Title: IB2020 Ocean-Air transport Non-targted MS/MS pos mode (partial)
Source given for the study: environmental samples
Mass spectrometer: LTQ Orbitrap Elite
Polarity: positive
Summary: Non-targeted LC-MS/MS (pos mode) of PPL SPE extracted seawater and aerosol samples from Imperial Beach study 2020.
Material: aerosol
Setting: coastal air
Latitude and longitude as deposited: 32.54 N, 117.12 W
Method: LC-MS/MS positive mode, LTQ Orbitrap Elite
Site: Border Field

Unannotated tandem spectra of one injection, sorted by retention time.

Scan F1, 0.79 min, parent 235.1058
111.053/16
113.964/4
131.974/7
151.039/45
175.110/2
175.147/2
179.105/2
189.126/1
189.163/2
193.121/2
207.053/1
217.122/3
217.158/2
235.106/100

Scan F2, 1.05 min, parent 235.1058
111.053/17
131.974/2
151.039/49
175.112/1
179.106/2
189.092/1
193.122/1
207.055/2
217.120/2
217.159/2
229.928/1
235.106/100

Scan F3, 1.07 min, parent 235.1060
111.053/17
131.974/1
151.039/48
175.074/1
175.111/1
175.148/1
179.106/1
189.127/1
207.053/1
217.121/1
217.158/2
235.106/100

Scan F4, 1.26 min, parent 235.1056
111.053/18
131.974/1
151.039/49
161.132/1
175.075/1
175.112/1
179.107/1
193.123/1
207.054/1
207.103/1
217.086/1
217.121/2
217.158/2
235.106/100

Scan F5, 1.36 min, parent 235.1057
111.053/17
131.974/2
151.039/48
175.112/2
179.107/1
193.122/1
217.086/1
217.122/2
217.158/1
235.106/100

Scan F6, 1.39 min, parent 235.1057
111.053/17
131.974/1
133.101/1
151.039/50
161.095/1
175.111/1
189.091/1
193.122/1
207.053/1
217.086/1
217.122/1
235.106/100

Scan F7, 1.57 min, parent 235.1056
111.053/16
131.974/2
147.080/1
151.039/46
151.075/1
175.075/1
175.111/1
175.147/2
189.127/1
193.121/1
207.032/1
217.123/2
217.159/2
235.106/100

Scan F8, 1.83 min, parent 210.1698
71.958/35
83.964/31
86.972/33
161.065/39
165.091/43
182.116/41
186.965/100
192.101/77
205.037/54
205.055/65

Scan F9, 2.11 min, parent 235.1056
87.044/1
111.053/20
121.100/1
135.116/1
151.039/47
151.074/1
161.096/1
175.111/1
217.085/1
217.123/1
217.159/1
235.106/100

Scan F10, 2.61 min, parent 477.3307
246.145/3
249.156/71
250.160/100
251.162/71
287.154/4

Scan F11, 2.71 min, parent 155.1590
91.054/15
92.060/27
113.963/2
121.098/71
131.974/3
155.159/100

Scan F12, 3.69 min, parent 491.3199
490.307/23
491.319/100

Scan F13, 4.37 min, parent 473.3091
473.309/100

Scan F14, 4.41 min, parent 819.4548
819.453/100

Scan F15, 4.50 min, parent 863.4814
863.480/100
863.687/3

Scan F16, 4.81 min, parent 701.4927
701.492/100
701.644/3

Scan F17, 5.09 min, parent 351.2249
149.093/3
193.085/1
223.178/5
249.149/1
263.126/1
289.105/2
289.142/1
291.121/1
293.136/1
319.117/1
333.132/1
333.168/3
333.211/1
351.225/100

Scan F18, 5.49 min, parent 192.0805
111.085/1
126.997/1
160.075/2
168.978/1
169.064/30
192.080/100

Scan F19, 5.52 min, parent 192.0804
160.076/2
167.976/1
168.977/2
169.064/33
192.080/100

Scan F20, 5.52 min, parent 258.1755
65.886/8
167.085/28
168.089/68
169.092/100
169.796/8
211.145/9
214.040/23
228.054/10
230.016/10
240.103/10
242.034/11
251.294/9

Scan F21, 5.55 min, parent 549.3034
94.999/8
114.091/15
131.055/9
132.861/8
152.020/10
195.819/9
202.104/12
202.932/9
209.902/10
221.018/9
255.170/9
325.217/10
429.281/100
510.208/9

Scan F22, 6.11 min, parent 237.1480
81.069/5
101.023/5
121.101/10
137.132/7
149.095/5
159.117/10
177.090/8
177.127/11
179.107/7
181.085/5
191.143/14
201.127/9
219.137/41
237.146/100

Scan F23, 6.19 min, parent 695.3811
74.028/6
97.064/7
109.127/5
110.100/5
112.981/5
120.841/5
144.818/5
186.112/28
187.116/11
225.923/5
356.208/5
459.705/5
677.404/8
695.387/100

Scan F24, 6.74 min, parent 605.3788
61.920/5
62.014/5
69.887/6
156.102/100
221.115/10
227.111/6
252.817/7
344.702/6
358.408/6
381.871/6
605.385/82

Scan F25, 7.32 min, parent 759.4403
66.943/3
85.064/4
89.949/4
149.987/4
153.977/4
162.044/3
181.083/4
182.234/3
253.081/4
415.664/4
681.403/10
699.425/25
741.432/23
759.442/100

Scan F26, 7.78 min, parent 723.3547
52.950/2
76.079/2
80.930/2
173.807/2
187.969/2
240.126/2
254.989/2
274.054/2
351.320/2
354.335/2
373.196/17
527.313/2
574.666/2
723.351/100

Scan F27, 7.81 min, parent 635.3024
53.070/30
53.917/30
74.997/34
86.027/28
162.951/34
182.055/30
206.093/34
384.927/29
459.336/65
459.427/30
533.810/33
563.329/100
590.522/37

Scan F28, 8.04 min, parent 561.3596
561.359/100

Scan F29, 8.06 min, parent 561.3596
561.360/100

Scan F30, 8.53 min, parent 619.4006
619.401/100
619.527/3

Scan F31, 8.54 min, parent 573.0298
98.984/3
124.999/85
143.010/5
169.025/100
201.007/5
245.033/12
247.030/4
267.002/33
343.010/17
345.006/5
419.018/2
421.014/2

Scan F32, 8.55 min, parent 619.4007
619.401/100

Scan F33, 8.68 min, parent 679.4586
679.458/100
679.603/3

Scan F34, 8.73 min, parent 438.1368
274.112/2
275.120/4
291.980/3
327.045/2
335.170/4
354.069/3
392.104/8
397.109/10
410.116/37
415.121/100
432.133/2
433.132/94
438.137/15

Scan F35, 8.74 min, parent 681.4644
675.679/1
681.464/100

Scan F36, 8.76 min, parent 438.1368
275.120/9
327.045/6
336.162/5
341.060/4
354.069/6
392.105/14
397.109/8
410.116/65
411.117/15
415.121/100
416.122/27
433.132/66
434.131/31
438.137/13

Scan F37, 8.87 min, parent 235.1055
111.053/21
151.039/54
152.042/3
235.106/100

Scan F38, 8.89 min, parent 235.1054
111.053/17
151.039/44
235.106/100

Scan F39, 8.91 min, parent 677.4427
677.442/100

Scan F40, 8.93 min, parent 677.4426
343.131/1
677.442/100

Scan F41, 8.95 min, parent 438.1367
205.039/5
219.057/6
275.119/8
298.007/4
299.014/5
313.029/3
354.067/7
356.083/3
392.104/15
397.110/4
410.116/100
415.121/34
433.132/34
438.143/8

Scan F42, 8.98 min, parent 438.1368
205.042/6
219.059/6
275.119/7
298.008/4
299.017/5
354.069/7
368.072/4
382.084/3
392.104/13
397.119/4
410.116/100
415.121/20
433.132/27
438.135/4

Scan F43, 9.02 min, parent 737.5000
737.499/100

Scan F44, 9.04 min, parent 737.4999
737.499/100
737.612/3

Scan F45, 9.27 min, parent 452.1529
233.072/10
247.091/9
289.137/11
312.025/4
326.038/5
368.083/5
370.103/4
396.098/4
406.119/13
411.129/5
424.131/100
429.136/47
447.147/57
452.152/11

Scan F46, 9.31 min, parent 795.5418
795.541/100

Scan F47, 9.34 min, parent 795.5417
795.541/100
795.669/3
795.723/3

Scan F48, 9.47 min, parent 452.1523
205.043/4
289.135/7
298.005/5
299.015/4
358.063/6
368.087/6
370.100/4
382.082/6
386.096/4
396.100/3
406.120/17
424.131/100
429.137/14
447.146/16

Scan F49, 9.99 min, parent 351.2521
123.116/21
167.143/14
195.174/14
201.163/27
213.127/16
241.195/21
261.184/16
273.221/23
283.205/76
301.215/62
315.231/28
319.226/25
333.242/100
351.256/52

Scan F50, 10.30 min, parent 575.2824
455.334/4
456.337/1
495.326/1
575.283/100

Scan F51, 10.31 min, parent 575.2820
455.333/3
456.336/1
495.326/1
575.283/100

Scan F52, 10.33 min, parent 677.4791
79.008/1
87.044/1
117.054/1
133.085/1
136.134/1
163.151/1
184.072/1
213.754/1
240.869/1
303.207/1
434.738/1
496.023/1
561.611/1
677.470/100

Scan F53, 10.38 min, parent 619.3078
499.359/4
500.362/2
539.352/1
619.308/100

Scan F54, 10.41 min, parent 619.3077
499.359/4
500.363/1
539.352/1
619.307/100

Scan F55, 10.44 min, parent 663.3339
543.385/3
544.389/1
663.334/100

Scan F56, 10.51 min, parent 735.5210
734.487/2
735.520/100
735.630/3

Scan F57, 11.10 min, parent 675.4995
675.499/100

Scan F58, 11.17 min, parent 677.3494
557.400/3
558.404/1
677.350/100

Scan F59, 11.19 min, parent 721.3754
601.427/3
602.429/1
721.375/100

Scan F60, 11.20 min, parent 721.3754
601.425/3
602.428/1
721.375/100

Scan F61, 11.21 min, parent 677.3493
557.401/3
558.403/1
677.349/100

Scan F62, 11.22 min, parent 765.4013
645.452/2
765.400/100

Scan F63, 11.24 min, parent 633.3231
513.375/4
514.372/1
551.381/1
633.324/100

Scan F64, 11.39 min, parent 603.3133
225.159/1
459.418/1
483.363/4
515.476/1
523.356/1
603.313/100

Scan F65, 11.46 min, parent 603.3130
483.364/3
484.368/1
523.354/1
603.313/100

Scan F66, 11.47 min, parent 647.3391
527.390/3
528.394/1
647.339/100

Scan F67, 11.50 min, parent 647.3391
527.390/3
528.392/1
647.339/100

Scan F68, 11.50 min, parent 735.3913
615.441/2
616.446/1
735.390/100

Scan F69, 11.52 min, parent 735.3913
615.443/2
616.445/1
735.391/100

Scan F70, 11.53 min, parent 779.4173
659.469/2
660.463/1
779.417/100

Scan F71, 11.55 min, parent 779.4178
176.944/1
186.133/1
286.091/1
308.114/1
308.148/1
308.231/1
369.657/1
410.181/1
470.897/1
535.508/1
659.469/1
660.470/1
761.537/1
779.417/100

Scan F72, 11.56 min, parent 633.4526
633.328/10
633.453/100

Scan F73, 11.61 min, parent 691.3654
183.236/1
189.114/1
254.312/1
376.193/1
407.202/1
470.875/1
571.413/4
691.365/100

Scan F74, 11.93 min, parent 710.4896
185.023/5
199.168/10
259.242/8
272.259/6
276.268/54
338.302/6
439.199/8
479.234/25
495.262/7
497.242/38
535.296/77
553.304/39
591.358/100
647.420/83

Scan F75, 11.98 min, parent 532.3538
66.099/3
69.102/3
119.025/3
130.022/3
135.039/3
163.917/3
218.877/3
257.849/3
319.109/7
375.171/100
386.973/3
429.343/3
431.233/47
487.293/11

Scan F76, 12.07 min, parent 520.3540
157.881/3
191.954/3
225.159/8
226.163/6
243.963/3
252.089/3
307.108/14
345.278/3
345.818/3
363.128/3
363.170/100
419.232/27
475.293/5
503.463/5

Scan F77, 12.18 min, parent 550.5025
62.940/62
79.031/74
99.117/63
103.075/100
180.205/68
186.987/66
293.984/73
319.353/64
397.684/94
474.723/65

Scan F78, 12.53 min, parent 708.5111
71.085/3
99.860/3
103.989/4
105.862/3
149.994/5
173.968/3
273.172/3
326.091/3
400.749/3
439.201/9
495.264/87
551.327/100
607.391/32
663.449/6

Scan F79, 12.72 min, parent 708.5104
87.122/4
95.038/5
133.050/4
152.020/5
187.799/4
289.099/4
341.243/4
348.295/4
386.141/4
439.201/9
495.264/100
550.524/6
551.328/100
607.388/31

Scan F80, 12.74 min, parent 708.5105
150.165/3
220.996/3
289.820/4
344.348/3
382.938/3
439.199/9
495.264/87
519.154/3
551.326/100
572.184/4
590.784/3
601.381/4
607.387/27
663.445/5

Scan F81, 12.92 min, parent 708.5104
71.883/4
84.116/4
100.076/4
226.825/4
396.948/4
439.200/11
462.261/5
487.592/4
495.264/99
551.326/100
572.926/4
578.666/4
607.388/31
665.896/4

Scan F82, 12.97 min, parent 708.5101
132.028/4
142.008/4
241.046/4
436.788/3
439.200/6
444.318/4
465.371/4
495.264/97
537.940/5
551.327/100
591.853/4
607.388/34
621.021/4
700.453/4

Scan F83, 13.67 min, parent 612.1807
91.057/38
167.055/39
239.094/58
240.095/19
241.091/22
285.008/16
299.060/35
300.061/18
301.058/37
355.068/55
356.069/37
357.067/100
375.078/16
420.991/23

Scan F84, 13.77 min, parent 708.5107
115.001/4
119.888/4
129.909/4
132.887/4
258.802/4
416.912/4
439.204/11
453.899/4
460.760/4
483.998/4
495.264/96
551.326/100
607.391/29
615.048/4

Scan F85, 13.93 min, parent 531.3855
79.918/4
83.984/5
90.976/14
136.142/4
269.909/21
284.702/4
292.924/4
338.985/4
343.380/5
385.176/11
434.300/4
483.676/4
496.714/4
531.388/100

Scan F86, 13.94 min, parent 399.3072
60.916/5
74.993/5
174.860/6
179.130/6
186.027/8
206.231/6
255.211/13
281.233/8
306.300/6
385.862/6
399.308/100

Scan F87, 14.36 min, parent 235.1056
111.053/18
113.963/1
131.974/2
151.038/49
175.112/1
179.106/1
189.163/1
211.927/2
217.083/1
217.160/1
229.927/1
235.106/100

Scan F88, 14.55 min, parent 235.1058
111.053/17
131.973/2
151.039/48
159.117/1
179.106/1
189.163/1
207.138/1
211.927/1
217.086/1
217.122/1
217.158/1
235.106/100

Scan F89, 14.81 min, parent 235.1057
111.053/17
131.974/2
151.039/45
151.075/1
207.054/1
211.927/1
217.084/1
217.121/1
217.158/1
235.106/100

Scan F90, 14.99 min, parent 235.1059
111.053/16
151.039/49
175.076/1
175.112/1
175.147/2
189.091/1
207.054/1
217.086/1
217.159/2
235.106/100

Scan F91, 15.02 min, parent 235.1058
111.053/17
151.039/46
179.106/1
217.158/1
235.106/100

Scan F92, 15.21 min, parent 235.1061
52.970/2
68.032/2
100.088/3
109.064/2
111.053/20
146.137/2
151.039/55
179.105/4
182.188/2
189.091/3
235.106/100

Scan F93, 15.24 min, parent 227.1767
100.112/64
117.138/2
209.164/42
227.175/100

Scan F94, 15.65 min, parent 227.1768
100.112/60
117.138/2
209.164/42
227.175/100
